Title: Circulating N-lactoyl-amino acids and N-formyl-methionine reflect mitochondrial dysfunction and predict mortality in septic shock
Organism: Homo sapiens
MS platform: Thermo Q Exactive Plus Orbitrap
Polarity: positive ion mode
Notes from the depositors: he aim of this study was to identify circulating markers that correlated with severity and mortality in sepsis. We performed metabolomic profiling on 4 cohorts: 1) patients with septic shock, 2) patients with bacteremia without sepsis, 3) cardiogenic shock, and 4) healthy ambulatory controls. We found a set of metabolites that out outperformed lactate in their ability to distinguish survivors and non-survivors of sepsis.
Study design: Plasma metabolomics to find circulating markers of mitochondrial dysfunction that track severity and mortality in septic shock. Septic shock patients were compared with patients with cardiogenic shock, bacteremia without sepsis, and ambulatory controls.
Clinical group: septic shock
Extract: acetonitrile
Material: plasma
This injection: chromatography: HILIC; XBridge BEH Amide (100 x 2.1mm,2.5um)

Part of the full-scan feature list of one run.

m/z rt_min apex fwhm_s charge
188.092 5.21 1.6e5 8 -
224.059 5.21 1.5e5 6 -
315.082 5.21 1.5e5 5 -
150.086 5.21 1.4e5 11 -
524.133 5.21 1.4e5 5 -
281.164 5.21 1.3e5 5 -
272.099 5.21 1.1e5 9 -
337.142 5.21 1.0e5 12 -
242.067 5.21 1.0e5 15 -
257.074 5.21 9.3e4 5 -
82.053 5.21 8.2e4 20 -
784.582 5.21 7.9e4 16 -
291.118 5.21 7.2e4 6 -
786.600 5.21 6.4e4 14 -
112.076 5.21 4.5e4 12 -
179.048 5.23 8.9e5 5 -
114.066 5.23 8.5e5 30 -
277.089 5.23 8.3e5 6 1
132.066 5.23 8.1e5 6 1
148.097 5.23 7.6e5 12 -
276.070 5.23 7.2e5 6 1
402.053 5.23 6.5e5 8 1
80.049 5.23 5.2e5 76 -
302.969 5.23 5.0e5 5 -
194.118 5.23 4.6e5 43 -
574.084 5.23 3.5e5 5 -
369.129 5.23 3.3e5 5 -
197.053 5.23 3.0e5 8 -
156.077 5.23 2.3e5 19 -
215.139 5.23 2.1e5 20 -
179.043 5.23 1.9e5 11 -
285.116 5.23 1.9e5 5 -
203.102 5.23 1.8e5 12 -
760.584 5.23 1.6e5 16 -
283.140 5.23 1.6e5 5 -
519.220 5.23 1.3e5 5 -
386.192 5.23 1.1e5 5 -
294.080 5.23 9.4e4 18 -
172.072 5.23 8.3e4 80 -
783.571 5.23 6.5e4 15 -
224.095 5.23 6.1e4 18 -
332.102 5.23 5.5e4 12 -
413.141 5.25 8.2e5 5 1
240.061 5.25 6.5e5 5 -
372.136 5.25 6.3e5 6 -
132.077 5.25 5.4e5 6 -
191.103 5.25 4.3e5 6 -
202.082 5.25 3.7e5 6 -
164.092 5.25 3.0e5 7 -
190.107 5.25 2.5e5 8 -
343.063 5.25 2.5e5 5 -
112.051 5.25 2.0e5 6 -
147.113 5.25 1.8e5 12 -
248.976 5.25 1.4e5 6 -
139.050 5.25 1.4e5 8 -
162.112 5.25 1.2e5 11 -
430.161 5.25 1.0e5 8 -
136.062 5.25 9.5e4 13 -
349.150 5.25 9.2e4 5 -
208.089 5.25 9.2e4 10 -
291.106 5.25 8.7e4 4 -
289.089 5.25 6.6e4 4 -
289.071 5.25 6.5e4 7 -
155.082 5.25 4.3e4 10 -
170.081 5.25 3.8e4 12 -
205.118 5.27 5.6e5 8 -
457.169 5.27 5.5e5 4 -
245.083 5.27 5.1e5 8 -
81.045 5.27 3.3e5 7 -
229.088 5.27 2.7e5 5 -
271.092 5.27 2.7e5 6 -
161.038 5.27 1.2e5 7 -
249.085 5.27 1.2e5 9 -
285.156 5.27 1.1e5 5 -
198.124 5.27 9.7e4 5 -
262.128 5.27 8.7e4 5 -
258.108 5.27 5.6e4 5 -
358.222 5.27 5.3e4 5 -
73.076 5.27 4.0e4 10 -
308.141 5.29 8.8e5 6 -
191.017 5.29 4.1e5 6 -
396.108 5.29 3.6e5 5 -
120.066 5.29 1.7e5 8 -
334.139 5.29 1.5e5 6 -
123.085 5.29 9.1e4 17 -
306.030 5.29 7.4e4 6 -
417.198 5.31 7.7e5 6 1
307.026 5.31 3.1e5 8 -
346.222 5.31 2.8e5 6 1
267.109 5.31 2.4e5 5 -
267.120 5.31 1.8e5 6 -
221.113 5.31 1.6e5 5 -
313.046 5.31 1.5e5 8 -
227.139 5.31 1.4e5 7 -
349.073 5.31 1.2e5 5 -
388.074 5.31 1.2e5 6 -
359.046 5.31 1.1e5 5 -
304.157 5.31 9.0e4 5 -
255.145 5.31 8.7e4 5 -
194.102 5.31 8.4e4 19 -
245.160 5.31 7.7e4 6 -
393.082 5.31 5.7e4 5 -
386.124 5.31 5.6e4 6 -
76.076 5.31 5.5e4 6 -
210.043 5.31 4.8e4 6 -
212.999 5.33 7.6e5 7 1
381.028 5.33 2.9e5 6 1
202.068 5.33 2.5e5 8 -
396.039 5.33 1.7e5 7 -
363.072 5.33 1.7e5 6 -
170.092 5.33 1.5e5 23 -
184.057 5.33 1.0e5 10 -
226.155 5.33 9.2e4 7 -
549.056 5.33 8.9e4 6 -
254.026 5.33 6.9e4 6 -
100.039 5.33 6.1e4 34 -
139.098 5.33 5.8e4 7 -
432.064 5.33 5.7e4 6 -
161.092 5.35 7.2e5 6 -
230.186 5.35 6.5e5 9 1
93.065 5.35 3.6e5 5 -
228.974 5.35 3.0e5 5 -
159.076 5.35 2.7e5 5 -
249.037 5.35 2.0e5 5 -
75.055 5.35 1.8e5 14 -
142.123 5.35 1.1e5 12 -
279.048 5.35 1.0e5 5 -
104.992 5.35 9.3e4 9 -
175.144 5.35 6.8e4 5 -
149.046 5.35 6.4e4 5 -
150.039 5.35 5.5e4 5 -
132.115 5.35 5.3e4 6 -
187.144 5.35 5.0e4 7 -
160.097 5.37 6.8e5 7 1
225.047 5.37 6.7e5 5 -
245.107 5.37 4.1e5 4 -
244.947 5.37 2.7e5 5 -
375.098 5.37 1.6e5 8 -
218.042 5.37 1.3e5 6 -
172.097 5.37 1.1e5 10 -
446.135 5.37 7.7e4 5 -
216.123 5.37 4.5e4 6 -
87.046 5.37 3.0e4 7 -
283.062 5.39 2.7e5 5 -
203.139 5.39 2.3e5 5 -
78.956 5.39 1.8e5 6 -
192.102 5.39 5.8e4 9 -
204.042 5.41 7.3e5 4 -
181.037 5.41 5.9e5 5 -
198.053 5.41 3.5e5 5 -
316.785 5.41 3.4e5 5 -
338.832 5.41 7.6e4 5 -
281.090 5.41 7.2e4 5 -
158.021 5.41 6.8e4 5 -
112.896 5.43 8.0e5 6 -
267.111 5.43 3.8e5 14 -
474.764 5.43 2.2e5 8 -
169.961 5.43 1.8e5 8 -
242.079 5.43 1.5e5 11 -
176.011 5.43 1.3e5 5 -
158.040 5.43 1.2e5 13 -
670.716 5.43 1.2e5 5 -
279.110 5.43 1.1e5 13 -
314.845 5.43 1.1e5 6 -
476.763 5.43 9.9e4 5 -
894.501 5.43 9.7e4 5 -
191.982 5.43 7.8e4 5 -
796.525 5.43 7.1e4 7 -
212.956 5.43 5.8e4 5 -
374.809 5.45 6.9e5 16 -
472.785 5.45 6.3e5 14 -
182.058 5.45 5.1e5 7 -
166.951 5.45 4.2e5 14 -
332.817 5.45 3.9e5 16 -
256.982 5.45 3.7e5 9 -
428.795 5.45 3.7e5 14 -
570.761 5.45 3.2e5 14 -
668.736 5.45 2.9e5 14 -
376.806 5.45 2.6e5 16 -
624.748 5.45 2.3e5 9 -
263.002 5.45 2.1e5 8 -
356.855 5.45 2.0e5 9 -
768.714 5.45 2.0e5 12 -
430.794 5.45 1.8e5 15 -
588.750 5.45 1.8e5 5 -
432.851 5.45 1.6e5 13 -
610.717 5.45 1.6e5 6 -
632.759 5.45 1.5e5 6 -
510.741 5.45 1.4e5 14 -
454.832 5.45 1.2e5 13 -
528.770 5.45 9.6e4 13 -
552.809 5.45 9.4e4 7 -
639.729 5.45 9.0e4 5 -
234.905 5.47 6.5e5 12 -
414.897 5.47 6.0e5 9 -
584.814 5.47 5.6e5 9 -
630.780 5.47 4.4e5 13 -
804.671 5.47 3.8e5 6 -
512.874 5.47 3.6e5 9 -
136.887 5.47 3.1e5 10 -
294.879 5.47 3.0e5 14 -
608.718 5.47 2.9e5 8 -
532.806 5.47 2.9e5 13 -
474.783 5.47 2.8e5 14 -
610.851 5.47 2.6e5 6 -
766.712 5.47 2.5e5 8 -
728.800 5.47 2.4e5 5 -
632.782 5.47 2.4e5 13 -
572.760 5.47 2.4e5 7 -
706.694 5.47 2.2e5 9 -
416.895 5.47 2.0e5 8 -
737.713 5.47 1.9e5 5 -
526.772 5.47 1.9e5 14 -
124.923 5.47 1.8e5 13 -
687.725 5.47 1.8e5 9 -
214.084 5.47 1.8e5 5 -
638.737 5.47 1.7e5 5 -
514.872 5.47 1.7e5 7 -
136.964 5.47 1.7e5 10 -
390.858 5.47 1.7e5 12 -
735.715 5.47 1.4e5 8 -
514.832 5.47 1.4e5 9 -
416.855 5.47 1.4e5 12 -
589.745 5.47 1.4e5 9 -
688.720 5.47 1.3e5 5 -
222.899 5.47 1.3e5 12 -
722.725 5.47 1.3e5 10 -
534.805 5.47 1.2e5 6 -
834.689 5.47 1.2e5 8 -
612.849 5.47 1.0e5 5 -
355.012 5.47 1.0e5 10 -
476.781 5.47 6.9e4 13 -
486.837 5.49 8.9e5 13 1
532.844 5.49 8.2e5 8 1
530.827 5.49 8.1e5 13 1
318.878 5.49 8.1e5 12 -
862.714 5.49 7.1e5 7 1
822.779 5.49 7.0e5 7 1
194.905 5.49 6.4e5 14 -
630.823 5.49 6.4e5 7 1
434.867 5.49 6.1e5 10 -
220.901 5.49 5.4e5 13 -
308.849 5.49 4.5e5 5 -
114.893 5.49 3.8e5 12 -
960.691 5.49 3.7e5 6 -
586.812 5.49 2.9e5 10 -
376.825 5.49 2.9e5 13 -
716.746 5.49 2.6e5 6 1
920.757 5.49 2.4e5 7 -
806.669 5.49 2.4e5 6 -
320.876 5.49 2.3e5 12 -
185.939 5.49 2.2e5 5 -
618.770 5.49 2.0e5 5 -
670.736 5.49 1.9e5 10 -
922.753 5.49 1.8e5 6 -
866.709 5.49 1.8e5 6 -
835.689 5.49 1.7e5 5 -
310.847 5.49 1.7e5 6 -
617.771 5.49 1.6e5 8 -
686.727 5.49 1.5e5 8 -
276.868 5.49 1.5e5 10 -
670.757 5.49 1.4e5 8 -
826.775 5.49 1.4e5 5 -
612.809 5.49 1.4e5 8 -
83.222 5.49 1.4e5 9 -
715.748 5.49 1.3e5 6 -
116.891 5.49 1.1e5 8 -
814.722 5.49 1.1e5 7 -
490.833 5.49 9.2e4 5 -
650.786 5.49 8.9e4 5 -
168.949 5.49 7.0e4 7 -
132.066 5.51 7.1e5 7 -
77.927 5.51 4.9e5 13 -
388.860 5.51 4.4e5 13 -
207.978 5.51 4.0e5 7 -
336.871 5.51 3.8e5 13 -
84.911 5.51 3.7e5 15 -
121.923 5.51 3.4e5 14 -
758.839 5.51 2.9e5 6 -
265.035 5.51 2.5e5 6 -
138.933 5.51 2.5e5 14 -
110.027 5.51 2.4e5 5 -
962.685 5.51 2.1e5 8 -
474.802 5.51 2.1e5 13 -
894.749 5.51 1.7e5 6 -
236.903 5.51 1.6e5 12 -
572.780 5.51 1.2e5 12 -
123.920 5.51 1.2e5 13 -
315.879 5.51 1.0e5 9 -
121.916 5.51 8.2e4 9 -
534.785 5.51 8.0e4 15 -
139.914 5.51 8.0e4 7 -
79.925 5.51 7.0e4 8 -
224.943 5.53 9.0e5 6 -
404.866 5.53 8.7e5 6 -
265.942 5.53 8.0e5 6 -
687.887 5.53 7.5e5 6 -
464.905 5.53 7.4e5 6 -
592.921 5.53 7.0e5 6 -
319.910 5.53 6.8e5 6 -
589.911 5.53 5.6e5 5 -
559.873 5.53 5.5e5 6 -
494.944 5.53 5.3e5 5 -
398.965 5.53 4.7e5 5 -
502.842 5.53 4.4e5 6 -
756.839 5.53 4.4e5 6 -
221.933 5.53 4.3e5 6 -
401.855 5.53 4.0e5 6 -
698.796 5.53 4.0e5 6 -
491.934 5.53 3.9e5 6 -
395.954 5.53 3.9e5 5 -
368.926 5.53 3.9e5 6 -
692.897 5.53 3.8e5 6 -
406.863 5.53 3.6e5 6 -
461.895 5.53 3.4e5 6 -
332.911 5.53 3.3e5 13 -
600.819 5.53 3.3e5 6 -
562.863 5.53 3.2e5 6 -
292.970 5.53 3.1e5 5 -
796.773 5.53 3.0e5 6 -
366.910 5.53 3.0e5 6 -
594.919 5.53 2.9e5 5 -
109.917 5.53 2.6e5 14 -
518.874 5.53 2.4e5 6 -
496.942 5.53 2.4e5 5 -
662.861 5.53 2.4e5 5 -
499.832 5.53 2.3e5 6 -
700.796 5.53 2.3e5 5 -
138.934 5.53 2.1e5 10 -
564.881 5.53 2.0e5 6 -
753.828 5.53 2.0e5 6 -
464.887 5.53 1.9e5 7 -
504.841 5.53 1.9e5 6 -
854.814 5.53 1.9e5 5 -
303.879 5.53 1.8e5 5 -
321.908 5.53 1.7e5 5 -
406.845 5.53 1.7e5 7 -
365.916 5.53 1.6e5 5 -
504.822 5.53 1.6e5 6 -
332.921 5.53 1.6e5 13 -
153.003 5.53 1.4e5 5 -
140.918 5.53 1.3e5 16 -
634.784 5.53 1.2e5 6 -
363.899 5.53 1.2e5 6 -
632.802 5.53 7.1e4 10 -
434.851 5.53 6.7e4 8 -
136.947 5.55 5.5e5 14 -
306.889 5.55 4.1e5 7 -
324.918 5.55 3.6e5 6 -
300.988 5.55 3.1e5 5 -
136.931 5.55 2.7e5 13 -
695.785 5.55 2.2e5 6 -
362.855 5.55 2.0e5 5 -
226.941 5.55 1.8e5 6 -
420.897 5.55 1.8e5 6 -
86.909 5.55 1.7e5 16 -
265.950 5.55 1.7e5 5 -
403.853 5.55 1.6e5 5 -
662.817 5.55 1.6e5 6 -
348.957 5.55 1.4e5 6 -
270.950 5.55 1.2e5 5 -
79.990 5.55 1.2e5 16 -
466.904 5.55 1.2e5 5 -
597.809 5.55 1.0e5 7 -
473.807 5.55 9.5e4 12 -
239.917 5.55 8.0e4 10 -
338.002 5.57 8.0e5 5 -
343.981 5.57 6.6e5 6 -
307.963 5.57 5.6e5 6 -
245.944 5.57 5.2e5 6 -
308.984 5.57 4.8e5 5 -
501.919 5.57 4.6e5 5 -
213.005 5.57 4.4e5 6 -
599.896 5.57 4.1e5 5 -
155.041 5.57 3.8e5 5 -
136.993 5.57 2.9e5 12 -
334.992 5.57 2.6e5 5 -
405.940 5.57 2.6e5 5 -
98.926 5.57 2.2e5 16 -
441.958 5.57 2.0e5 5 -
133.074 5.57 1.7e5 7 -
176.886 5.57 1.6e5 15 -
136.920 5.57 1.4e5 12 -
176.953 5.57 8.3e4 13 -
138.919 5.59 5.3e5 18 -
244.013 5.59 4.3e5 6 -
94.933 5.59 2.5e5 13 -
171.030 5.59 2.1e5 5 -
345.900 5.59 1.4e5 6 -
206.058 5.59 1.2e5 5 -
503.055 5.61 4.8e5 3 -
241.095 5.61 2.5e5 5 -
203.139 5.61 2.5e5 7 -
414.762 5.61 1.5e5 18 -
572.741 5.61 1.3e5 14 -
125.071 5.61 7.8e4 9 -
405.078 5.62 7.8e5 5 -
396.022 5.62 4.7e5 5 -
412.764 5.62 3.8e5 8 -
210.122 5.62 2.7e5 6 -
